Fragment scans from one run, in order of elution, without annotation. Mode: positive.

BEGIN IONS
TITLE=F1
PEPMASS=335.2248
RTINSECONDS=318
93.068 689
105.072 654
146.081 999
150.062 585
180.019 654
277.213 723
292.227 654
306.130 758
318.018 689
326.153 826
333.196 620
END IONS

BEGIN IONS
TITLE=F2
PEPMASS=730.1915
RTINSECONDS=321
100.987 57
105.035 83
148.113 63
149.059 235
162.001 60
179.002 83
187.024 55
192.149 55
197.010 149
215.027 128
216.025 104
239.031 76
240.095 55
248.097 63
263.085 60
270.021 55
273.022 60
289.207 63
298.992 55
303.090 60
352.110 60
365.242 55
372.087 57
384.230 55
413.278 120
415.040 63
416.010 55
416.065 869
417.073 360
417.240 57
434.075 999
435.079 214
435.217 78
506.732 55
552.329 63
715.424 70
END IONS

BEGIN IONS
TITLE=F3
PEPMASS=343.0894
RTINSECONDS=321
105.034 851
106.035 83
120.102 159
149.060 999
150.064 173
150.984 303
151.985 87
153.988 97
163.075 400
163.113 79
168.993 115
177.001 87
183.022 76
195.015 159
197.984 97
210.987 133
212.983 137
220.981 87
223.029 87
230.997 137
239.000 141
265.012 94
267.016 263
269.008 108
281.033 148
283.026 328
284.023 94
285.028 198
287.019 137
289.024 130
325.199 198
340.159 83
341.085 151
341.098 79
341.112 310
END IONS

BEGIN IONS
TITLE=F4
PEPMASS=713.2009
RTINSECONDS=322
105.034 69
117.002 76
127.108 90
149.059 373
160.986 69
177.126 86
179.003 194
197.016 80
214.063 69
215.022 118
240.126 83
256.105 76
261.044 111
267.052 138
285.066 142
285.093 86
287.185 86
321.194 97
337.108 73
338.106 138
371.078 145
389.088 73
397.059 90
399.074 999
400.079 166
401.086 131
403.048 73
417.085 470
418.085 149
419.103 104
504.559 104
529.333 80
537.368 83
548.211 83
695.438 86
713.197 86
END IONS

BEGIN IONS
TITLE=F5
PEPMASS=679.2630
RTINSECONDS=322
105.033 76
145.102 76
149.058 88
151.077 122
200.154 95
219.104 80
229.151 76
247.102 84
271.058 80
279.156 84
281.039 76
281.173 76
284.084 95
294.100 92
330.092 76
337.107 317
338.103 198
362.322 191
365.137 999
366.141 263
367.240 76
381.045 103
386.032 84
404.030 76
407.221 80
433.249 84
453.184 80
454.268 92
458.681 76
484.134 76
545.352 84
555.314 88
580.202 99
643.391 84
677.395 92
679.269 99
END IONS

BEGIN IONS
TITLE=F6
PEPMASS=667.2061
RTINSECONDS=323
125.059 26
149.059 21
167.034 26
181.053 25
211.060 52
212.075 26
217.142 25
223.130 26
233.123 29
239.040 26
241.138 25
245.065 25
247.088 48
273.101 26
284.087 27
300.110 30
334.101 29
340.295 29
350.195 27
352.098 26
352.158 26
352.217 20
353.078 999
354.083 218
355.077 103
369.185 22
397.911 30
438.151 18
483.211 27
511.667 29
514.743 33
525.192 20
527.309 25
637.535 30
665.282 23
665.313 35
END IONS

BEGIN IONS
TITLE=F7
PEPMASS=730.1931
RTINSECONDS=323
97.102 75
105.035 127
106.038 79
149.062 258
160.990 138
179.001 273
181.000 75
191.086 82
197.011 210
211.028 90
215.023 243
233.035 105
259.072 82
265.007 79
302.080 82
316.117 79
317.128 79
327.053 138
334.165 90
337.098 75
345.076 82
397.083 82
415.049 75
416.063 778
417.067 262
418.074 187
433.034 82
434.077 999
435.078 247
436.126 79
438.070 109
451.214 79
467.331 86
544.633 94
614.702 90
690.393 79
END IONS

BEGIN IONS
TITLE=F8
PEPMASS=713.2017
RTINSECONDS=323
84.888 77
109.110 86
149.060 336
158.087 71
160.992 123
175.021 74
179.000 102
197.102 62
207.053 65
215.026 163
223.030 71
251.166 59
257.134 59
267.053 111
268.048 117
279.183 59
299.319 65
334.085 65
337.108 105
370.057 65
371.956 62
373.069 62
398.058 62
399.078 999
399.189 68
399.245 83
400.082 373
401.081 126
402.093 102
417.083 345
418.093 166
480.580 80
513.278 74
523.672 65
556.744 62
711.277 71
END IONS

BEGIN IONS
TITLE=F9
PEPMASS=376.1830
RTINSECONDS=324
95.085 43
105.034 306
106.039 110
149.060 999
150.064 105
190.082 35
255.231 62
283.040 35
337.101 39
339.122 35
343.238 65
358.085 37
374.323 34
END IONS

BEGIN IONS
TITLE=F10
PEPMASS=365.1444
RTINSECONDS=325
165.100 999
179.108 799
181.928 879
205.189 759
239.126 759
252.857 759
263.107 999
315.170 959
320.227 879
329.205 839
363.162 799
363.239 600
END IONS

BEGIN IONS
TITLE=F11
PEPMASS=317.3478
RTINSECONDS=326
97.104 27
104.866 24
105.034 100
106.038 24
107.089 35
114.968 24
115.075 28
125.126 26
128.072 28
133.099 24
139.151 27
141.165 26
141.959 24
149.060 999
150.064 152
151.070 41
160.988 32
170.039 32
191.150 31
199.957 27
227.128 33
229.176 44
235.091 27
245.226 26
253.177 26
260.120 29
263.196 27
263.243 24
272.306 24
280.057 24
280.131 26
282.251 29
285.292 32
298.312 29
303.194 31
315.301 28
END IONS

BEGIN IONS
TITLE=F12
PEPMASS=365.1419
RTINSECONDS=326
141.996 512
186.044 512
243.100 359
249.113 512
275.178 487
307.146 512
322.101 564
323.117 333
323.162 512
329.212 589
345.157 538
350.195 487
363.160 794
363.224 999
363.353 461
END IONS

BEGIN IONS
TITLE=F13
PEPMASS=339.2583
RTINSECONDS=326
120.094 20
146.081 19
159.974 21
163.076 16
179.002 22
186.031 21
204.119 22
206.933 22
215.049 27
232.207 26
253.108 20
260.101 24
267.121 24
283.023 19
303.204 19
325.281 27
329.215 21
337.105 999
337.182 17
337.233 34
337.657 17
END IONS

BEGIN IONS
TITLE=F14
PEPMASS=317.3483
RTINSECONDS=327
95.085 49
102.965 49
105.033 188
106.037 54
106.087 54
111.078 59
111.113 47
119.090 72
123.126 59
127.077 59
135.116 67
141.128 57
141.164 106
141.960 96
149.061 999
149.130 89
150.063 223
154.133 49
155.107 54
161.129 67
179.140 52
179.183 52
215.137 59
225.181 54
239.129 52
245.227 84
253.110 54
258.273 52
263.236 54
264.237 49
270.142 57
283.197 49
298.317 52
299.209 54
299.268 52
300.196 59
END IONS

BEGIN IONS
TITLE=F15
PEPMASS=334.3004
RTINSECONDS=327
105.035 142
106.036 103
123.119 38
148.891 36
149.060 999
150.061 393
161.902 38
171.103 40
193.092 47
211.100 63
245.223 80
258.275 42
281.250 55
284.299 66
298.212 36
299.255 89
314.306 36
332.318 353
END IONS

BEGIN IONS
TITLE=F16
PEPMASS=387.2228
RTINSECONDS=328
101.060 87
107.048 102
109.063 87
115.059 87
117.068 87
121.100 83
125.059 83
131.085 90
135.083 126
137.099 79
145.061 87
146.064 83
147.085 79
155.141 94
173.096 224
174.091 79
175.111 94
183.106 90
191.107 999
192.109 208
209.120 110
237.150 362
242.217 83
248.119 79
249.854 79
254.247 145
282.278 114
283.103 79
283.282 94
305.160 87
310.126 90
345.161 83
359.158 87
369.251 90
385.230 110
385.265 87
END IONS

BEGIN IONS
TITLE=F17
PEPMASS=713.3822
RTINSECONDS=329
105.033 36
178.115 40
191.103 34
196.130 34
201.114 42
212.115 42
227.158 45
241.104 34
273.170 54
294.943 36
295.240 36
317.699 36
353.196 40
372.229 38
378.198 43
414.249 40
442.217 34
442.995 38
452.266 40
474.281 47
495.264 34
595.022 36
603.324 36
623.344 51
639.299 38
641.318 56
658.387 34
676.405 38
681.547 42
685.096 34
685.762 43
687.513 42
693.395 36
694.343 34
710.426 42
713.373 999
END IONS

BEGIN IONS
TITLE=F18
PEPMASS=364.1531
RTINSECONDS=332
111.084 542
117.072 742
125.097 571
151.092 571
163.086 685
164.086 999
190.946 599
209.126 657
231.088 599
305.110 999
323.123 685
323.676 685
341.130 771
348.250 828
349.247 542
359.140 856
END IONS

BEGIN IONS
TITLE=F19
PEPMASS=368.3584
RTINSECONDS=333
147.118 285
201.983 238
249.158 214
252.077 250
268.973 238
308.293 155
311.117 285
313.091 226
327.929 226
350.254 262
362.190 321
363.368 250
366.139 844
366.189 262
366.260 999
END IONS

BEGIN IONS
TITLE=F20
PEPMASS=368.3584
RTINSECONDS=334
90.064 285
111.044 238
117.979 250
119.087 238
141.012 238
149.054 262
165.092 238
179.100 226
203.180 273
229.067 273
241.181 285
267.164 273
304.712 285
311.129 155
313.119 297
333.994 226
337.119 285
366.140 999
END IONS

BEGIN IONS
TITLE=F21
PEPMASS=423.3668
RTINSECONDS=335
120.091 74
123.114 74
127.112 101
148.976 74
159.008 74
159.081 78
165.097 74
182.992 82
193.123 86
203.078 78
210.912 78
236.046 78
239.145 113
252.936 82
278.111 86
320.296 999
321.298 66
328.134 78
364.134 74
382.162 54
391.171 93
409.190 74
420.319 58
421.288 70
END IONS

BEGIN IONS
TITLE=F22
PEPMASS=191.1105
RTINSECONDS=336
91.055 52
95.988 46
104.068 38
107.051 76
107.963 40
109.106 52
115.053 64
135.081 223
147.080 36
148.995 38
151.109 40
152.064 52
161.058 48
166.090 52
169.091 58
173.062 58
187.076 54
191.107 999
END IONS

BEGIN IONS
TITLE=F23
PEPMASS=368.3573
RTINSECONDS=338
147.077 39
151.153 39
191.109 37
215.184 39
244.108 52
251.131 37
267.102 50
269.202 42
270.185 42
272.149 35
277.214 29
280.127 42
348.155 35
351.256 35
365.134 83
365.283 35
366.138 164
368.353 999
END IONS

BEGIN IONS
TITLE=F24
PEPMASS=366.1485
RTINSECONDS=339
120.102 919
177.095 759
177.134 999
234.090 759
301.887 839
325.126 919
347.273 799
363.201 879
END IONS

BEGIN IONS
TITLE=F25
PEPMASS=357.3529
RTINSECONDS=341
97.102 44
105.032 46
106.050 44
108.085 57
114.056 44
123.121 42
145.013 49
163.075 313
177.089 46
214.165 46
245.224 68
246.231 44
247.027 51
272.139 46
274.130 53
279.160 53
279.229 42
281.146 46
282.101 42
283.050 66
294.185 42
296.256 35
296.295 999
297.299 245
298.034 55
298.300 40
315.297 44
329.248 49
330.121 44
332.292 77
355.310 42
355.371 33
END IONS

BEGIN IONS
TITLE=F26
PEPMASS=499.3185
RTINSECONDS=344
107.087 298
113.098 333
125.006 368
149.066 333
181.083 421
182.128 403
184.075 999
185.080 368
186.131 491
207.073 351
252.134 859
266.111 386
279.203 386
325.155 333
344.197 333
351.222 368
381.849 351
384.230 403
438.184 368
439.316 351
444.091 228
458.098 333
473.411 368
479.326 228
481.349 403
483.238 368
496.222 280
496.342 508
497.353 245
END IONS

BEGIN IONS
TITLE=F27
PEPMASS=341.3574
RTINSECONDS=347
99.096 26
105.033 71
109.100 30
163.075 268
163.149 30
164.078 36
199.172 23
242.115 36
254.067 26
296.294 284
297.293 59
300.083 26
307.195 32
321.226 23
321.698 32
327.078 76
339.113 36
339.246 26
341.352 999
END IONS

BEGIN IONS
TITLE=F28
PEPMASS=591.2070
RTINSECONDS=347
105.039 74
107.087 77
117.069 81
137.057 64
161.096 71
163.077 87
165.018 71
175.147 84
207.875 64
213.142 67
227.206 118
249.050 64
249.147 64
255.854 67
275.124 71
277.149 64
280.240 64
307.095 999
308.098 188
309.093 98
311.244 114
321.138 71
329.226 64
344.201 71
355.063 71
371.240 74
399.240 91
457.320 77
470.789 84
523.258 67
525.799 67
559.320 67
571.363 67
588.373 67
589.323 118
589.364 101
END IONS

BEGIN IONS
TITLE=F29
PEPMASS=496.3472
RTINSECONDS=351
93.070 71
104.106 59
105.111 62
125.000 155
163.017 62
173.015 59
178.001 80
184.073 207
216.092 65
229.092 59
285.097 59
311.181 80
313.264 74
324.131 62
329.212 65
350.910 62
361.245 59
364.282 59
368.235 46
384.203 62
393.163 71
394.295 74
401.700 62
410.845 62
413.234 53
445.145 62
457.299 74
463.296 59
477.308 59
478.338 136
493.199 49
496.340 999
END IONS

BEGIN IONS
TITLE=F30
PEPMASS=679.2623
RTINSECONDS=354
105.035 53
105.074 56
106.054 71
135.079 51
137.099 53
137.137 48
147.084 48
155.965 53
165.049 58
221.122 51
241.178 48
268.309 56
272.723 56
297.111 58
317.188 53
318.176 48
335.180 56
336.200 58
337.106 999
337.198 99
338.107 280
338.189 48
340.104 48
341.238 76
352.222 48
353.202 89
365.134 557
366.142 221
471.259 56
485.325 51
501.741 66
506.795 58
627.411 53
660.341 51
676.423 53
677.327 137
END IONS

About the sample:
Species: Homo sapiens
Acquired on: maXis
Sample: material: skin swab
Title: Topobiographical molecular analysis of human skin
